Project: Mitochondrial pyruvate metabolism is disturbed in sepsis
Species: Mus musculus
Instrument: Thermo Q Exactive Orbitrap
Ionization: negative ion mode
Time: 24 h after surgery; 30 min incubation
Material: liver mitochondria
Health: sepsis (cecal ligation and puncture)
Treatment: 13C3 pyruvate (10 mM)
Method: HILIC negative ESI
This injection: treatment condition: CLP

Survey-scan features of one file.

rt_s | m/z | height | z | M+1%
543 | 155.002 | 9.7e6 | - | -
544 | 203.082 | 4.6e6 | 1 | 10
544 | 171.027 | 1.2e6 | - | -
544 | 128.035 | 1.5e7 | 1 | 7
545 | 368.152 | 5.3e5 | - | -
545 | 92.036 | 5.9e5 | - | -
545 | 210.038 | 5.3e5 | - | -
546 | 144.030 | 7.5e5 | - | -
546 | 92.033 | 4.7e5 | - | -
547 | 87.009 | 1.5e7 | - | -
547 | 245.113 | 5.8e6 | 1 | 10
547 | 99.009 | 1.9e6 | - | -
548 | 115.921 | 1.4e7 | - | -
549 | 158.046 | 6.1e5 | - | -
549 | 105.047 | 5.1e5 | - | -
551 | 235.973 | 1.3e7 | - | -
551 | 264.108 | 8.8e6 | - | -
552 | 286.090 | 1.2e6 | - | -
553 | 115.921 | 1.4e7 | - | -
553 | 105.047 | 1.2e6 | - | -
553 | 206.967 | 5.4e5 | - | -
553 | 229.011 | 6.3e6 | 1 | 6
554 | 302.232 | 1.5e6 | - | -
554 | 265.111 | 9.5e5 | - | -
554 | 259.021 | 8.7e5 | - | -
555 | 105.047 | 1.9e6 | - | -
556 | 249.054 | 3.2e6 | 1 | 7
556 | 401.129 | 2.9e6 | 1 | 17
556 | 237.871 | 5.7e5 | - | -
557 | 223.019 | 2.0e6 | - | -
557 | 155.002 | 1.1e7 | - | -
557 | 234.134 | 1.3e6 | - | -
557 | 346.294 | 5.7e5 | - | -
558 | 169.051 | 5.1e5 | - | -
559 | 289.032 | 1.3e6 | - | -
559 | 172.958 | 1.3e6 | - | -
559 | 155.002 | 1.2e7 | - | -
559 | 117.056 | 5.5e6 | - | -
559 | 185.043 | 4.1e6 | - | -
559 | 115.040 | 4.0e6 | - | -
559 | 114.934 | 2.0e6 | - | -
559 | 169.017 | 1.5e6 | - | -
559 | 145.062 | 1.1e6 | - | -
559 | 240.870 | 9.1e5 | - | -
559 | 156.895 | 8.9e5 | - | -
559 | 136.040 | 8.7e5 | - | -
559 | 151.040 | 7.8e5 | - | -
559 | 139.038 | 7.6e5 | - | -
559 | 130.087 | 7.2e5 | - | -
559 | 142.051 | 7.2e5 | - | -
559 | 186.077 | 7.1e5 | - | -
559 | 86.061 | 6.5e5 | - | -
559 | 199.058 | 5.1e5 | - | -
560 | 90.019 | 4.9e6 | - | -
560 | 99.009 | 1.8e6 | - | -
560 | 157.012 | 1.0e6 | - | -
560 | 110.025 | 5.2e5 | - | -
561 | 122.025 | 5.6e6 | - | -
561 | 94.030 | 2.2e6 | - | -
561 | 300.038 | 1.9e6 | - | -
563 | 105.047 | 5.8e6 | - | -
563 | 300.126 | 1.9e6 | - | -
563 | 341.107 | 1.4e6 | - | -
565 | 99.009 | 1.7e6 | - | -
565 | 265.118 | 1.2e6 | - | -
565 | 202.903 | 5.1e5 | - | -
566 | 105.047 | 8.3e6 | - | -
566 | 162.020 | 8.6e5 | - | -
566 | 168.066 | 8.0e5 | - | -
566 | 234.871 | 6.3e5 | - | -
566 | 222.994 | 5.1e5 | - | -
567 | 155.002 | 1.1e7 | - | -
567 | 160.893 | 9.5e5 | - | -
567 | 187.050 | 1.7e6 | - | -
567 | 104.043 | 1.5e6 | - | -
567 | 274.129 | 7.0e5 | - | -
568 | 164.895 | 5.7e5 | - | -
568 | 233.082 | 4.7e5 | - | -
568 | 238.869 | 6.1e5 | - | -
569 | 189.056 | 3.6e6 | - | -
569 | 188.093 | 1.4e6 | - | -
569 | 159.894 | 8.8e5 | - | -
569 | 204.904 | 7.1e5 | - | -
569 | 105.047 | 1.0e7 | - | -
570 | 217.051 | 6.9e5 | - | -
571 | 106.050 | 1.3e6 | - | -
572 | 171.006 | 6.3e6 | 1 | 4
573 | 99.009 | 1.8e6 | - | -
574 | 137.024 | 6.9e5 | - | -
574 | 161.894 | 5.8e5 | - | -
574 | 304.059 | 5.0e5 | - | -
575 | 505.269 | 1.3e6 | 1 | 31
575 | 306.084 | 7.0e5 | - | -
575 | 306.082 | 6.3e5 | - | -
575 | 361.994 | 5.2e5 | - | -
575 | 613.160 | 5.2e5 | - | -
576 | 328.057 | 8.8e6 | 1 | 10
576 | 362.992 | 7.8e5 | - | -
576 | 307.072 | 6.1e5 | - | -
576 | 404.052 | 5.4e5 | - | -
